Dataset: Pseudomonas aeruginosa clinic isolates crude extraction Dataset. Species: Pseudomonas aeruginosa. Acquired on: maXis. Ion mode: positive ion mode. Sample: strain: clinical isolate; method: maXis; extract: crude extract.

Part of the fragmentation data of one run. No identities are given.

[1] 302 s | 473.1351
227.079 188
289.002 227
339.215 232
362.104 429
363.112 212
409.162 274
412.802 194
414.843 199
417.071 312
473.134 999

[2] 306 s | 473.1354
190.026 150
223.079 205
244.163 282
259.083 140
273.103 142
289.004 149
366.119 171
409.161 350
417.072 153
473.134 999

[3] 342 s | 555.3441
173.073 50
257.001 36
263.024 34
270.178 999
271.183 280
286.171 930
287.175 238
288.177 49
409.169 43
490.007 35

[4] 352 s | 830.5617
210.174 33
270.178 98
271.179 36
272.194 999
273.197 251
288.188 410
289.190 111
294.171 54
710.654 35
820.282 34

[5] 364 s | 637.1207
260.158 326
276.925 85
294.936 87
333.978 125
459.091 113
534.074 92
536.076 999
537.077 353
538.072 154
637.122 82

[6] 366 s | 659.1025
168.005 58
197.040 137
210.048 25
281.132 999
282.135 193
283.137 29
400.959 23
514.086 51
546.069 35
659.101 198

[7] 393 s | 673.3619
300.223 131
315.100 203
380.267 100
381.252 337
382.254 158
503.237 254
527.304 196
543.288 97
574.466 144
673.362 999

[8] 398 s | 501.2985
242.152 95
244.166 65
258.139 119
301.095 57
385.183 110
386.185 76
483.289 999
484.291 377
485.291 197
501.295 55

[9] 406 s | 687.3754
307.143 340
308.151 208
309.163 228
315.099 185
326.237 171
342.237 160
503.229 196
541.319 178
683.422 240
687.375 999

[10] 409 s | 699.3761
195.041 125
397.195 121
407.265 327
417.960 184
425.233 209
430.804 132
468.507 116
605.407 155
655.409 130
699.378 999

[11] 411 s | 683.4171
257.151 91
330.133 96
378.977 132
430.821 158
448.827 110
487.294 91
580.101 193
609.347 92
681.135 151
683.416 999

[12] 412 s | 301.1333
159.064 999
160.067 403
173.076 547
175.057 917
186.048 777
191.064 485
209.077 444
239.120 539
257.137 395
275.147 448

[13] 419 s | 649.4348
300.894 49
311.945 52
336.182 106
376.363 55
380.344 56
405.664 54
426.821 52
509.248 50
647.182 60
649.433 999

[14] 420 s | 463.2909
79.051 60
191.026 50
247.020 51
322.030 52
365.136 64
396.332 62
407.192 60
407.858 60
413.202 52
463.291 999

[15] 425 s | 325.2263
159.061 119
160.071 207
168.074 230
170.099 119
172.071 495
184.070 606
185.076 999
186.085 209
199.099 154
200.101 214

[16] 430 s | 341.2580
146.056 297
172.071 478
174.048 448
175.058 999
186.056 218
188.067 408
228.130 242
309.876 224
339.221 256
341.257 995

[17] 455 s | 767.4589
221.139 184
314.666 182
331.247 173
375.183 173
385.145 595
405.239 182
408.369 999
409.373 352
668.353 176
767.465 380

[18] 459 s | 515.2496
212.099 99
246.093 98
267.155 151
272.889 95
285.170 122
313.873 98
327.871 98
345.220 104
473.309 96
515.247 999

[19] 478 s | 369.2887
167.031 242
281.177 545
299.181 228
317.190 298
321.202 414
339.211 360
346.232 285
366.399 231
367.401 269
369.289 999

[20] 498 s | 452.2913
164.101 53
233.904 55
308.892 59
355.856 54
400.345 52
414.651 58
415.218 52
449.287 106
449.786 77
452.291 999

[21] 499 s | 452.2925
221.139 180
294.187 178
304.240 194
331.200 224
409.885 194
410.261 237
449.279 264
450.181 189
450.411 237
452.292 999

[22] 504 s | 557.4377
173.080 110
245.155 217
265.130 127
270.178 221
296.191 110
299.216 125
301.204 999
302.202 282
425.202 110
555.344 125

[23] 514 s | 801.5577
341.224 67
359.234 56
397.255 127
415.264 162
443.258 999
444.260 237
445.259 54
461.265 163
663.507 64
681.523 112

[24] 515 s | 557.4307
245.158 74
341.292 46
378.280 999
378.781 508
379.281 242
379.786 74
380.781 47
387.284 46
467.180 41
554.396 42

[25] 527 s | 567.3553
226.946 88
277.170 999
278.174 225
279.184 271
298.216 47
313.172 90
327.152 455
328.158 78
329.165 121
567.352 57

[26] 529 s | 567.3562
226.946 62
277.170 999
278.173 215
286.174 70
313.172 55
327.151 561
328.153 113
329.162 78
565.368 49
567.359 114

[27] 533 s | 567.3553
277.170 999
278.172 155
279.184 118
280.188 34
288.188 30
313.175 46
327.152 492
328.154 110
329.164 135
567.353 43

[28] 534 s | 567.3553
158.959 205
226.948 238
277.170 999
278.175 311
279.197 213
327.151 915
328.153 240
329.170 300
532.343 380
532.849 198

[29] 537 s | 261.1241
123.074 76
146.057 126
147.063 232
148.066 104
175.057 999
176.061 171
188.066 195
189.072 144
190.082 92
246.118 84

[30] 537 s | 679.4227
197.074 110
260.045 122
349.263 122
353.297 103
365.254 181
367.307 162
452.789 115
491.314 218
509.320 111
679.424 999

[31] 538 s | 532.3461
161.053 82
254.142 75
261.166 75
327.231 76
416.812 81
453.161 85
460.951 86
496.062 86
529.451 75
532.348 999

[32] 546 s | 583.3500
212.096 42
277.172 62
312.873 66
316.277 38
424.818 39
447.202 42
454.848 42
519.053 42
538.390 38
583.349 999

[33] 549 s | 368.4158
157.082 73
162.082 56
244.756 57
253.160 61
256.880 70
321.201 62
323.225 60
324.326 63
339.198 116
368.414 999

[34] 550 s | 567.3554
158.960 140
226.946 220
260.160 163
277.169 999
278.172 293
286.175 204
288.188 235
313.172 139
327.154 204
329.163 140

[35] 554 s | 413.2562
59.894 160
101.940 142
171.004 228
175.907 155
189.010 718
204.968 160
222.902 190
301.132 999
302.133 340
413.261 358

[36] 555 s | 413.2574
171.000 275
189.010 796
190.012 68
191.015 62
248.310 59
284.997 60
301.134 999
302.135 185
318.276 58
413.257 554

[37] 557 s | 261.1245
60.997 90
120.080 97
147.064 246
175.057 999
176.063 226
177.064 100
188.064 293
211.095 106
219.083 150
247.111 83

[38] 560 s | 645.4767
226.938 245
243.001 165
288.194 280
310.173 165
331.884 160
416.881 204
477.317 160
578.080 167
620.375 162
645.480 999

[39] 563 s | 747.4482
194.998 140
273.155 60
342.189 62
561.256 60
685.446 69
729.435 67
744.433 68
745.475 105
745.564 69
747.447 999

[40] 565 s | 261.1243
98.922 195
113.025 173
133.052 168
144.862 166
175.059 999
176.064 278
177.064 168
188.068 507
189.081 214
261.123 207

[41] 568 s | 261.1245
62.891 164
144.075 164
147.063 354
163.119 106
175.057 999
176.062 128
188.066 290
189.080 133
200.105 122
261.121 283

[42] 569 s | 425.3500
220.930 56
222.900 52
240.911 42
241.914 58
264.766 41
280.912 37
294.927 38
346.178 40
381.288 43
425.350 999

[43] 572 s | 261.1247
143.005 91
147.063 112
151.006 78
175.058 999
176.063 232
177.068 112
188.069 141
189.067 82
229.978 79
261.122 96

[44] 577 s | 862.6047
264.261 186
441.287 999
442.293 326
443.295 142
502.486 177
520.495 672
521.499 227
522.503 95
844.592 115
845.598 59

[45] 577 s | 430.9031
90.974 221
94.079 174
158.960 999
187.061 138
194.037 143
199.141 146
226.946 304
300.883 286
429.209 161
429.306 603

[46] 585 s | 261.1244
114.074 118
130.064 244
146.055 175
175.057 999
188.064 177
189.071 260
205.008 130
242.781 120
249.134 128
261.123 295

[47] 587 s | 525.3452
63.927 169
120.984 156
226.941 164
253.860 166
260.142 161
270.178 246
285.141 999
312.165 169
313.173 726
525.350 467

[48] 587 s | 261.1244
57.056 78
135.898 87
146.058 104
147.063 99
170.073 97
175.057 999
176.064 285
188.065 277
217.088 87
261.125 235

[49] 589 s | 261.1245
146.918 130
147.062 207
172.949 138
175.057 999
176.062 195
177.065 176
186.990 159
188.065 287
189.070 147
261.126 184

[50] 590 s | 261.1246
96.129 151
146.056 258
147.064 207
175.058 999
176.063 272
187.055 251
189.075 374
231.909 165
248.127 170
261.123 297

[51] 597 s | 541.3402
109.084 81
134.998 99
158.956 67
200.947 81
241.076 61
284.154 85
352.838 65
401.177 63
427.470 70
541.341 999

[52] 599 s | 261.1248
65.920 137
88.903 113
147.073 259
175.057 999
176.058 223
188.069 270
189.068 127
202.076 100
246.105 103
261.123 291

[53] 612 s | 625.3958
226.944 22
272.191 26
313.171 68
335.211 999
336.214 225
337.217 27
385.192 248
386.196 90
625.393 109

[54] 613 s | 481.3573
250.074 59
263.190 319
264.193 112
284.162 82
312.159 107
313.171 475
354.016 67
356.167 65
449.734 78
481.358 999

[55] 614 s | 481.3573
213.826 83
217.105 81
240.912 86
263.191 427
263.231 84
264.194 134
313.174 225
315.171 86
343.227 83
481.354 999

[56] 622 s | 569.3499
89.862 104
107.082 107
158.960 689
175.059 140
226.945 999
288.196 163
304.785 111
327.183 106
398.914 109
422.243 130

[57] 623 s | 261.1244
119.073 103
147.066 101
175.057 999
176.064 461
188.072 166
189.071 116
233.119 105
244.168 105
248.126 154
261.124 223

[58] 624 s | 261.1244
111.864 121
112.039 114
147.064 141
175.057 999
176.062 220
188.066 156
189.072 123
246.108 136
248.129 136
261.122 431

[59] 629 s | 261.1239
81.091 138
147.063 218
174.057 144
175.059 999
176.061 366
188.063 264
190.075 191
245.112 169
248.120 153
261.125 513

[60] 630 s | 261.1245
75.105 131
108.980 168
126.048 125
146.058 180
175.057 999
176.062 295
180.033 127
188.064 238
245.113 127
261.122 306

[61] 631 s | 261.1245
51.986 95
104.044 99
130.064 109
144.075 95
160.070 107
175.058 999
176.064 153
188.066 406
259.122 99
261.123 303

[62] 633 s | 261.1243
116.047 104
130.061 114
134.091 112
154.871 131
172.073 120
174.044 114
175.058 999
188.064 256
245.101 160
261.127 234

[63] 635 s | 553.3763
263.191 71
312.169 21
313.172 999
314.176 151
314.217 29
315.169 71
551.338 34
553.373 232

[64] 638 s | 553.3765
131.118 30
263.190 80
264.192 65
313.172 999
314.175 210
315.169 115
538.508 39
551.338 36
551.369 33
553.374 233

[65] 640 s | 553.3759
170.211 37
226.941 38
263.190 91
265.195 31
312.167 50
313.173 999
314.176 135
315.181 67
551.342 60
553.376 240

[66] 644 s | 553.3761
263.192 154
264.260 83
299.209 82
311.152 81
312.165 66
313.172 999
314.174 167
315.173 118
551.337 91
553.373 219

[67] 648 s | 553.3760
226.946 34
263.193 100
264.195 33
264.258 31
312.164 36
313.172 999
314.175 209
315.171 58
551.350 58
553.377 170

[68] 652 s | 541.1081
134.998 43
169.053 29
202.993 27
250.178 26
283.041 42
284.242 26
332.867 26
346.963 27
364.018 27
541.107 999

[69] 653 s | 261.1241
130.166 215
130.863 198
147.062 318
148.088 195
175.057 999
176.063 324
188.066 383
233.101 189
248.122 342
261.125 351

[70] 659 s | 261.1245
147.066 224
175.057 999
176.064 242
188.065 227
189.074 216
202.079 198
216.271 209
244.108 175
244.859 191
261.123 860

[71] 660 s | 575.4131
90.978 70
284.903 69
366.927 83
463.292 132
464.292 96
490.840 76
572.467 111
573.427 94
573.879 69
575.412 999

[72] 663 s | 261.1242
74.897 107
129.070 92
134.027 89
147.064 174
175.058 999
176.061 143
186.051 100
188.066 174
248.123 120
261.121 233

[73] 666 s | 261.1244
99.103 107
146.055 169
147.063 137
147.926 101
162.049 159
175.057 999
176.062 272
201.045 118
248.122 159
261.125 397

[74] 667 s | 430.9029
70.998 83
90.975 182
137.146 84
158.960 999
226.946 306
227.019 77
227.136 94
309.193 84
311.286 141
429.308 121

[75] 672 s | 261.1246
138.878 109
148.063 117
172.075 99
175.058 999
176.057 106
187.048 115
188.071 180
214.787 122
248.125 146
261.124 295

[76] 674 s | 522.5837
129.984 19
230.919 19
296.785 18
397.291 18
421.728 19
436.138 20
490.417 18
513.161 29
520.314 18
522.585 999

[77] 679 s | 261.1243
92.868 163
116.872 117
147.065 233
161.798 144
175.058 999
175.088 132
176.061 414
188.064 222
248.124 229
261.126 424

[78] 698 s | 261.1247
130.057 154
147.063 228
161.043 133
175.056 999
176.061 179
200.020 137
205.960 161
247.117 179
248.125 193
261.122 298

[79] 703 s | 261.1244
61.937 148
146.055 210
147.065 166
162.066 137
175.059 999
176.064 179
188.067 214
245.089 172
248.125 168
261.120 448

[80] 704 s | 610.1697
149.039 215
221.077 271
239.088 242
266.992 206
299.058 368
355.061 999
356.062 385
357.059 366
400.976 266
415.024 309

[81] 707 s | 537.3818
105.071 38
265.954 56
266.279 47
284.287 74
312.324 39
482.695 39
498.080 40
535.310 38
535.579 64
537.381 999

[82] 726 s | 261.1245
59.942 101
98.068 99
120.086 101
175.058 999
176.061 221
188.065 173
198.059 99
202.212 107
247.881 115
261.125 429

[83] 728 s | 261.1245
147.062 173
162.049 189
175.058 999
176.059 225
187.055 150
188.066 165
202.085 165
245.117 215
249.130 205
261.124 491

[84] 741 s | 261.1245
61.962 133
70.040 126
146.057 154
147.057 131
149.811 128
175.058 999
176.060 252
176.885 145
188.068 224
205.028 131

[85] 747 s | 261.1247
147.062 208
160.070 134
175.058 999
188.068 328
189.074 134
231.029 159
233.112 134
245.113 138
246.110 145
258.121 145

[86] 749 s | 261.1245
58.902 142
73.898 162
80.946 130
147.062 227
175.058 999
176.063 349
177.072 144
186.058 162
188.065 283
261.124 452

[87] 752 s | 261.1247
58.954 100
68.014 103
126.167 114
147.063 154
161.073 94
175.058 999
176.062 101
189.074 88
199.127 97
261.125 337

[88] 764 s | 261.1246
74.090 167
104.048 159
116.871 167
147.066 176
159.090 167
175.059 999
176.060 504
188.064 214
190.073 169
261.126 517

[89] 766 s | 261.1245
92.114 100
103.050 96
133.045 157
146.053 148
147.062 162
175.058 999
176.064 142
189.079 103
248.122 190
261.124 290

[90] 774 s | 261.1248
86.047 249
161.113 229
169.136 260
175.059 999
176.064 392
188.067 350
244.062 257
247.120 272
248.124 241
261.122 579

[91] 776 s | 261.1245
119.071 190
138.133 167
146.057 204
147.057 170
174.126 184
175.058 999
189.107 192
247.111 167
259.180 192
261.125 408

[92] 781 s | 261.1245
60.899 179
86.012 157
95.058 160
99.902 157
158.053 162
175.059 999
178.075 217
233.101 245
249.122 179
261.127 399

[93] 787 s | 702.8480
158.958 54
226.945 999
227.948 51
294.929 153
356.175 39
362.917 237
430.901 89
569.125 36
570.858 34
637.464 41
